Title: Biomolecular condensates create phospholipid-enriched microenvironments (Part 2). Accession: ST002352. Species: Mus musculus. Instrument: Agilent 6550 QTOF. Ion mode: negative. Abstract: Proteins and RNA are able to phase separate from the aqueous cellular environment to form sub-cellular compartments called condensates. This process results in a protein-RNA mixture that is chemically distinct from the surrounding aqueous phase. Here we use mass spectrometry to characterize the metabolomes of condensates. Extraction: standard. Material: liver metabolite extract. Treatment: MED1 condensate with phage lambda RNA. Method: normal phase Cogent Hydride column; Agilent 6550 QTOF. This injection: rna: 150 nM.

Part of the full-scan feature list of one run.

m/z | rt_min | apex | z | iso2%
283.103 | 3.96 | 5.7e4 | - | -
269.088 | 3.97 | 1.2e5 | - | -
215.034 | 4.04 | 1.5e6 | 1 | 30
367.106 | 4.04 | 7.5e4 | - | -
329.040 | 4.05 | 2.8e5 | - | -
298.991 | 4.05 | 1.8e5 | 1 | -
113.025 | 4.05 | 1.6e5 | - | -
313.065 | 4.05 | 1.2e5 | - | -
119.035 | 4.05 | 9.0e4 | - | -
358.957 | 4.05 | 5.8e4 | - | -
152.996 | 4.05 | 5.8e4 | - | -
179.057 | 4.07 | 6.3e5 | - | -
61.988 | 4.07 | 1.8e5 | - | -
242.052 | 4.07 | 7.3e4 | - | -
289.282 | 4.07 | 5.4e4 | - | -
71.014 | 4.07 | 5.1e4 | - | -
148.992 | 4.07 | 4.7e4 | - | -
278.982 | 4.09 | 3.6e5 | 1 | 36
359.120 | 4.09 | 1.5e5 | - | -
143.035 | 4.09 | 6.3e4 | - | -
235.070 | 4.11 | 1.5e5 | 2 | -
161.046 | 4.11 | 9.4e4 | - | -
101.024 | 4.11 | 5.7e4 | - | -
180.060 | 4.12 | 5.2e4 | - | -
195.052 | 4.39 | 1.6e6 | - | -
196.055 | 4.45 | 1.1e5 | - | -
135.030 | 4.68 | 5.6e4 | - | -
392.011 | 4.77 | 1.8e5 | 1 | -
391.009 | 4.85 | 8.2e5 | - | -
389.014 | 4.87 | 4.8e4 | - | -
94.994 | 4.88 | 1.0e5 | - | -
292.892 | 4.90 | 1.3e5 | - | -
289.280 | 4.90 | 5.0e4 | - | -
232.925 | 4.92 | 4.7e5 | - | -
194.906 | 4.92 | 1.8e5 | - | -
310.902 | 4.92 | 7.0e4 | - | -
292.946 | 4.93 | 7.5e4 | - | -
234.923 | 4.96 | 6.4e4 | - | -
233.925 | 4.98 | 8.1e4 | - | -
125.001 | 5.18 | 1.8e5 | - | -
286.061 | 5.23 | 6.6e6 | 1 | 5
578.152 | 5.23 | 1.1e6 | 1 | 9
166.019 | 5.23 | 6.4e5 | - | -
573.128 | 5.23 | 1.7e5 | 1 | 14
123.044 | 5.38 | 3.0e5 | - | -
145.540 | 5.38 | 1.8e5 | - | -
100.934 | 5.39 | 7.3e4 | - | -
145.039 | 5.41 | 1.7e6 | 1 | -
115.921 | 5.43 | 1.7e5 | - | -
158.106 | 5.43 | 5.2e4 | - | -
605.156 | 5.46 | 5.8e4 | - | -
130.945 | 5.54 | 1.1e5 | - | -
132.924 | 5.58 | 4.8e4 | - | -
621.130 | 5.76 | 1.2e5 | 1 | -
170.991 | 6.09 | 5.6e4 | - | -
306.041 | 6.12 | 6.2e4 | - | -
289.279 | 6.22 | 6.2e4 | - | -
458.120 | 6.42 | 4.7e4 | - | -
152.987 | 6.52 | 2.3e5 | - | -
138.985 | 6.55 | 1.0e5 | - | -
124.008 | 6.65 | 1.3e6 | 1 | 5
416.099 | 6.65 | 7.1e5 | 1 | 7
249.022 | 6.65 | 1.0e5 | - | -
1041.171 | 6.65 | 5.0e4 | - | -
791.142 | 6.67 | 1.1e5 | 1 | -
916.157 | 6.67 | 8.8e4 | - | -
666.127 | 6.67 | 6.2e4 | - | -
152.987 | 6.87 | 1.2e5 | - | -
245.044 | 7.07 | 1.7e5 | - | -
305.045 | 7.07 | 1.0e5 | - | -
135.030 | 7.07 | 9.0e4 | - | -
537.134 | 7.08 | 3.5e5 | 1 | -
112.938 | 7.25 | 1.3e5 | - | -
405.028 | 7.25 | 6.8e4 | - | -
289.283 | 7.41 | 6.8e4 | - | -
286.061 | 7.43 | 9.1e4 | - | -
578.151 | 7.45 | 7.9e4 | - | -
335.049 | 7.53 | 8.4e5 | 1 | -
315.042 | 7.54 | 3.1e5 | 1 | -
73.041 | 7.54 | 6.1e4 | - | -
161.021 | 7.56 | 5.6e5 | 1 | -
117.031 | 7.56 | 8.3e4 | - | -
289.278 | 7.68 | 7.0e4 | - | -
247.094 | 7.81 | 1.6e5 | - | -
273.073 | 7.81 | 1.2e5 | - | -
291.086 | 7.83 | 2.4e7 | 1 | 3
621.130 | 7.96 | 1.3e5 | 1 | -
606.075 | 8.06 | 4.4e5 | 1 | -
333.040 | 8.14 | 5.6e4 | - | -
565.048 | 8.21 | 3.6e5 | 1 | -
164.072 | 8.21 | 1.4e5 | - | -
302.534 | 8.22 | 6.0e4 | - | -
333.056 | 8.26 | 1.9e5 | - | -
625.148 | 8.26 | 5.7e4 | - | -
605.156 | 8.27 | 6.9e4 | - | -
180.067 | 8.32 | 1.3e5 | - | -
145.039 | 8.39 | 2.4e5 | - | -
351.051 | 8.39 | 2.2e5 | - | -
369.061 | 8.39 | 1.6e5 | - | -
572.080 | 8.41 | 4.0e5 | 1 | -
560.140 | 8.41 | 6.7e4 | - | -
123.044 | 8.42 | 4.9e4 | - | -
160.026 | 8.46 | 1.3e6 | 1 | -
116.036 | 8.46 | 8.5e4 | - | -
174.041 | 8.49 | 3.8e5 | 1 | -
348.088 | 8.52 | 8.6e5 | 1 | 5
171.067 | 8.54 | 1.8e5 | - | -
331.556 | 8.54 | 5.1e4 | - | -
664.118 | 8.57 | 2.4e5 | 1 | -
133.015 | 8.60 | 4.4e6 | 1 | 1
130.088 | 8.60 | 4.2e5 | 1 | -
115.004 | 8.60 | 1.9e5 | - | -
236.989 | 8.62 | 1.1e5 | - | -
225.008 | 8.65 | 5.6e4 | - | -
147.030 | 8.69 | 6.5e5 | 1 | -
88.988 | 8.69 | 1.5e5 | - | -
129.019 | 8.69 | 7.5e4 | - | -
325.034 | 8.69 | 5.4e4 | - | -
117.020 | 8.79 | 1.7e6 | 1 | -
272.089 | 8.79 | 4.3e5 | - | -
73.029 | 8.79 | 9.1e4 | - | -
273.083 | 8.80 | 7.1e4 | - | -
130.088 | 8.82 | 2.2e5 | - | -
190.037 | 8.84 | 1.6e6 | 1 | 1
172.026 | 8.84 | 6.0e4 | - | -
176.057 | 8.85 | 3.1e5 | - | -
329.039 | 8.87 | 1.1e5 | - | -
231.063 | 8.90 | 9.2e4 | - | -
547.820 | 8.90 | 5.6e4 | 2 | -
468.129 | 8.95 | 1.8e5 | 1 | -
535.819 | 8.95 | 5.2e4 | 2 | -
313.065 | 8.97 | 5.0e4 | - | -
307.115 | 8.98 | 7.7e4 | - | -
354.060 | 9.02 | 7.0e4 | - | -
558.065 | 9.08 | 3.1e5 | 1 | 6
340.046 | 9.08 | 1.4e5 | 1 | -
262.069 | 9.10 | 1.1e7 | 1 | 1
218.079 | 9.10 | 5.0e5 | 1 | -
361.995 | 9.10 | 2.4e5 | 1 | -
322.035 | 9.10 | 1.4e5 | - | -
187.073 | 9.10 | 1.0e5 | - | -
525.143 | 9.10 | 5.4e4 | - | -
360.036 | 9.12 | 2.7e6 | 1 | 6
438.013 | 9.12 | 7.9e4 | - | -
420.003 | 9.12 | 7.4e4 | 1 | -
816.575 | 9.12 | 6.2e4 | 1 | -
188.057 | 9.15 | 1.6e6 | 1 | 2
286.024 | 9.15 | 6.8e4 | - | -
629.135 | 9.17 | 1.1e5 | 1 | -
389.052 | 9.25 | 1.3e6 | 1 | 7
132.031 | 9.25 | 3.9e5 | 1 | -
115.921 | 9.25 | 1.9e5 | - | -
100.934 | 9.25 | 7.6e4 | - | -
203.068 | 9.25 | 5.2e4 | - | -
130.945 | 9.27 | 1.1e5 | - | -
330.076 | 9.27 | 4.8e4 | - | -
116.072 | 9.30 | 2.9e5 | 1 | -
116.928 | 9.30 | 1.5e5 | - | -
98.957 | 9.30 | 1.1e5 | - | -
376.103 | 9.30 | 9.6e4 | 1 | -
131.035 | 9.30 | 6.5e4 | - | -
258.039 | 9.30 | 5.9e4 | - | -
132.924 | 9.30 | 5.7e4 | - | -
270.926 | 9.33 | 6.2e4 | 1 | -
356.994 | 9.35 | 1.5e5 | 1 | 13
249.056 | 9.35 | 6.7e4 | - | -
352.997 | 9.37 | 3.7e5 | 1 | 58
96.960 | 9.38 | 2.6e6 | - | -
468.130 | 9.40 | 5.2e5 | 1 | 7
816.139 | 9.43 | 1.2e5 | 1 | 47
174.938 | 9.45 | 2.2e6 | - | -
252.915 | 9.45 | 2.4e5 | - | -
176.935 | 9.46 | 1.8e5 | - | -
175.938 | 9.46 | 1.3e5 | - | -
695.013 | 9.46 | 7.7e4 | 1 | 85
347.004 | 9.48 | 1.5e6 | 1 | 37
639.093 | 9.48 | 1.1e5 | 1 | 42
350.999 | 9.48 | 1.0e5 | - | -
173.997 | 9.48 | 9.7e4 | 2 | -
172.999 | 9.50 | 2.3e5 | 2 | -
384.960 | 9.51 | 6.9e4 | 1 | 49
172.958 | 9.55 | 2.4e5 | - | -
194.906 | 9.55 | 1.7e5 | - | -
59.014 | 9.56 | 1.9e6 | - | -
558.924 | 9.56 | 7.4e4 | 1 | 49
340.001 | 9.58 | 3.0e5 | 1 | 12
311.902 | 9.58 | 5.3e4 | - | -
315.042 | 9.60 | 7.8e5 | 1 | 3
335.048 | 9.60 | 5.3e5 | 1 | -
292.892 | 9.60 | 3.8e5 | - | -
310.903 | 9.60 | 2.5e5 | - | -
155.002 | 9.60 | 2.4e5 | 1 | -
343.996 | 9.60 | 2.4e5 | - | -
292.946 | 9.60 | 1.4e5 | 1 | 16
293.892 | 9.60 | 7.7e4 | - | -
232.925 | 9.61 | 7.4e5 | - | -
370.869 | 9.61 | 8.4e4 | 1 | 22
369.061 | 9.61 | 7.3e4 | 1 | -
294.890 | 9.61 | 6.6e4 | - | -
336.899 | 9.61 | 6.5e4 | 1 | 17
246.941 | 9.63 | 1.6e5 | - | -
292.022 | 9.63 | 1.2e5 | - | -
233.925 | 9.63 | 1.2e5 | - | -
175.025 | 9.63 | 1.1e5 | - | -
234.923 | 9.63 | 1.1e5 | - | -
118.051 | 9.65 | 2.2e5 | - | -
351.999 | 9.68 | 5.3e4 | - | -
403.067 | 9.70 | 3.5e5 | - | -
405.025 | 9.71 | 2.1e5 | - | -
289.116 | 9.71 | 2.1e5 | 1 | -
654.087 | 9.71 | 7.0e4 | 1 | 52
305.101 | 9.73 | 1.7e7 | - | -
383.077 | 9.73 | 1.5e5 | 1 | -
611.205 | 9.73 | 6.5e4 | - | -
306.079 | 9.79 | 1.2e7 | 1 | 4
613.161 | 9.79 | 2.6e5 | 1 | 13
272.089 | 9.79 | 1.3e5 | - | -
320.107 | 9.79 | 7.7e4 | - | -
152.535 | 9.79 | 5.0e4 | - | -
366.044 | 9.79 | 4.8e4 | - | -
404.045 | 9.83 | 9.2e4 | - | -
406.008 | 9.83 | 8.5e4 | 1 | -
261.074 | 9.86 | 1.7e6 | - | -
344.031 | 9.86 | 4.8e4 | - | -
191.021 | 9.88 | 2.3e6 | 1 | 1
292.892 | 9.88 | 1.4e5 | - | -
111.009 | 9.88 | 1.1e5 | - | -
310.902 | 9.88 | 8.7e4 | - | -
96.960 | 9.89 | 3.4e5 | - | -
335.048 | 9.89 | 1.7e5 | 1 | -
343.999 | 9.89 | 9.5e4 | - | -
128.036 | 9.93 | 5.8e4 | - | -
146.046 | 9.94 | 1.0e6 | 1 | -
389.052 | 9.96 | 3.4e5 | - | -
391.010 | 9.98 | 2.3e5 | 1 | -
351.050 | 9.98 | 2.2e5 | 1 | -
145.039 | 9.98 | 1.7e5 | - | -
369.061 | 9.98 | 1.5e5 | 1 | -
194.906 | 9.98 | 1.0e5 | - | -
333.040 | 9.98 | 6.9e4 | - | -
357.089 | 9.98 | 6.5e4 | - | -
289.068 | 9.98 | 5.9e4 | - | -
174.938 | 9.99 | 2.7e5 | - | -
388.067 | 10.06 | 2.8e5 | - | -
581.206 | 10.08 | 3.2e5 | 1 | -
390.026 | 10.08 | 2.9e5 | - | -
619.162 | 10.08 | 5.8e4 | - | -
290.102 | 10.09 | 2.1e7 | - | -
246.110 | 10.09 | 1.3e5 | - | -
368.077 | 10.09 | 1.2e5 | - | -
350.066 | 10.09 | 5.9e4 | - | -
338.067 | 10.13 | 8.8e4 | - | -
215.068 | 10.16 | 5.1e5 | 1 | -
88.040 | 10.16 | 4.9e5 | - | -
343.021 | 10.18 | 1.2e5 | - | -
635.112 | 10.18 | 1.0e5 | - | -
344.006 | 10.19 | 4.0e5 | 1 | -
307.079 | 10.22 | 2.3e5 | - | -
389.051 | 10.24 | 2.9e5 | - | -
351.050 | 10.24 | 2.3e5 | 1 | -
369.061 | 10.24 | 1.6e5 | 1 | -
636.098 | 10.24 | 1.4e5 | 1 | -
391.053 | 10.24 | 8.9e4 | - | -
333.039 | 10.24 | 7.6e4 | - | -
391.010 | 10.26 | 3.1e5 | 1 | 9
621.130 | 10.28 | 5.9e4 | - | -
605.145 | 10.41 | 7.4e5 | 1 | 21
313.054 | 10.41 | 5.0e5 | 1 | 18
289.294 | 10.44 | 1.0e5 | - | -
145.061 | 10.44 | 9.1e4 | - | -
954.193 | 10.56 | 2.3e5 | 1 | -
662.102 | 10.56 | 1.1e5 | - | -
540.054 | 10.56 | 7.9e4 | - | -
615.120 | 10.57 | 2.3e5 | 1 | -
323.029 | 10.57 | 1.2e5 | - | -
191.020 | 10.57 | 5.0e4 | - | -
130.944 | 10.61 | 5.1e4 | - | -
305.100 | 10.62 | 2.0e5 | - | -
351.051 | 10.62 | 1.9e5 | 1 | -
115.921 | 10.62 | 7.7e4 | - | -
262.069 | 10.62 | 6.0e4 | - | -
232.925 | 10.62 | 4.7e4 | - | -
391.009 | 10.64 | 2.7e5 | 1 | -
369.061 | 10.64 | 1.4e5 | - | -
172.958 | 10.64 | 5.8e4 | - | -
123.044 | 10.64 | 5.2e4 | - | -
164.012 | 10.87 | 4.8e4 | - | -
291.087 | 10.99 | 2.5e7 | - | -
273.074 | 11.02 | 2.1e5 | - | -
292.088 | 11.04 | 8.2e6 | 1 | 2
203.104 | 11.04 | 4.8e4 | - | -
145.039 | 11.05 | 3.0e5 | - | -
247.094 | 11.05 | 2.8e5 | 1 | -
123.044 | 11.05 | 6.7e4 | - | -
913.213 | 11.10 | 3.1e5 | 1 | -
621.122 | 11.10 | 2.5e5 | 1 | -
164.012 | 11.10 | 7.3e4 | - | -
329.031 | 11.12 | 1.4e5 | - | -
215.068 | 11.15 | 4.0e5 | 1 | -
233.079 | 11.15 | 3.7e5 | 1 | -
445.033 | 11.17 | 4.9e4 | - | -
463.098 | 11.19 | 6.9e5 | 1 | -
171.007 | 11.19 | 1.9e5 | - | -
333.040 | 11.19 | 1.0e5 | - | -
487.043 | 11.20 | 1.7e5 | - | -
581.124 | 11.20 | 6.1e4 | - | -
459.066 | 11.23 | 7.6e4 | - | -
638.147 | 11.27 | 4.7e5 | 1 | -
346.057 | 11.28 | 3.2e5 | 1 | -
369.061 | 11.35 | 1.0e5 | - | -
351.050 | 11.38 | 1.5e5 | - | -
391.009 | 11.42 | 1.8e5 | 1 | -
551.113 | 11.43 | 2.0e5 | 1 | -
259.023 | 11.43 | 8.8e4 | - | -
115.921 | 11.43 | 6.6e4 | - | -
611.145 | 11.55 | 2.4e5 | 1 | 13
305.070 | 11.55 | 9.2e4 | - | -
202.946 | 11.56 | 8.0e4 | - | -
389.054 | 11.58 | 6.4e4 | - | -
521.102 | 11.60 | 6.8e4 | - | -
232.925 | 11.60 | 6.5e4 | - | -
426.022 | 11.63 | 9.0e4 | - | -
248.974 | 11.65 | 3.6e5 | - | -
214.049 | 11.65 | 9.7e4 | - | -
248.939 | 11.65 | 5.9e4 | - | -
96.976 | 11.68 | 9.1e4 | - | -
234.921 | 11.68 | 8.7e4 | - | -
156.998 | 11.68 | 6.8e4 | - | -
98.972 | 11.70 | 4.0e5 | - | -
605.156 | 11.70 | 2.2e5 | 1 | -
313.065 | 11.70 | 1.6e5 | - | -
238.893 | 11.70 | 7.4e4 | - | -
61.988 | 11.70 | 5.3e4 | - | -
178.945 | 11.71 | 2.0e5 | - | -
238.912 | 11.71 | 9.8e4 | - | -
236.917 | 11.71 | 6.9e4 | - | -
191.020 | 11.71 | 5.5e4 | - | -
180.941 | 11.73 | 5.9e5 | - | -
176.950 | 11.73 | 1.8e5 | - | -
100.968 | 11.73 | 1.7e5 | - | -
181.941 | 11.73 | 5.9e4 | - | -
190.966 | 11.73 | 5.8e4 | - | -
182.938 | 11.73 | 5.4e4 | - | -
188.972 | 11.73 | 5.2e4 | - | -
174.953 | 11.76 | 1.4e5 | - | -
264.906 | 11.78 | 9.8e4 | - | -
382.843 | 11.81 | 7.3e4 | 1 | 67
324.873 | 11.81 | 5.1e4 | - | -
262.910 | 11.83 | 1.3e5 | - | -
318.859 | 11.83 | 6.6e4 | - | -
320.881 | 11.86 | 2.0e5 | - | -
322.877 | 11.86 | 1.1e5 | - | -
242.904 | 11.86 | 9.4e4 | - | -
300.875 | 11.86 | 4.9e4 | - | -
123.969 | 11.88 | 1.2e5 | - | -
318.885 | 11.88 | 9.4e4 | 1 | -
240.908 | 11.91 | 1.7e5 | - | -
124.967 | 11.91 | 7.5e4 | - | -
122.970 | 11.93 | 2.3e6 | - | -
286.911 | 11.95 | 5.0e4 | - | -
284.915 | 11.99 | 1.0e5 | - | -
204.943 | 12.41 | 7.3e4 | - | -
175.073 | 12.56 | 2.2e5 | - | -
157.062 | 12.56 | 8.2e4 | - | -
203.946 | 12.67 | 5.1e4 | - | -
115.921 | 12.69 | 5.0e4 | - | -
201.950 | 12.82 | 6.9e4 | - | -
391.009 | 12.89 | 1.3e5 | 1 | -
216.962 | 12.90 | 9.0e4 | - | -
202.946 | 12.92 | 3.6e5 | - | -
333.040 | 12.97 | 6.1e4 | - | -
289.279 | 13.09 | 5.5e4 | - | -
351.051 | 13.19 | 2.2e5 | - | -
369.061 | 13.29 | 1.8e5 | 1 | -
289.278 | 13.55 | 5.7e4 | - | -
289.285 | 13.90 | 6.0e4 | - | -
289.278 | 14.08 | 6.0e4 | - | -
262.069 | 14.16 | 7.8e4 | - | -
389.052 | 14.26 | 5.3e4 | - | -
473.035 | 14.34 | 8.4e4 | - | -
289.281 | 14.56 | 6.2e4 | - | -
289.283 | 14.84 | 6.2e4 | - | -
316.117 | 15.30 | 5.8e4 | - | -
273.073 | 15.40 | 1.0e5 | - | -
491.045 | 15.72 | 5.2e4 | - | -
294.092 | 15.85 | 7.0e4 | - | -
289.285 | 15.88 | 6.3e4 | - | -
289.286 | 16.15 | 6.3e4 | - | -
293.089 | 16.21 | 7.3e5 | - | -
291.153 | 16.31 | 1.5e6 | - | -
316.045 | 16.78 | 5.0e4 | - | -
292.088 | 16.99 | 4.3e6 | - | -
247.094 | 16.99 | 1.4e5 | - | -
289.290 | 16.99 | 6.3e4 | - | -
289.285 | 17.09 | 6.4e4 | - | -
315.042 | 17.14 | 4.3e5 | - | -
289.285 | 17.36 | 5.9e4 | - | -
636.086 | 17.72 | 1.4e5 | 1 | -
342.000 | 17.73 | 5.1e5 | 1 | -
343.996 | 17.75 | 9.4e6 | 1 | 2
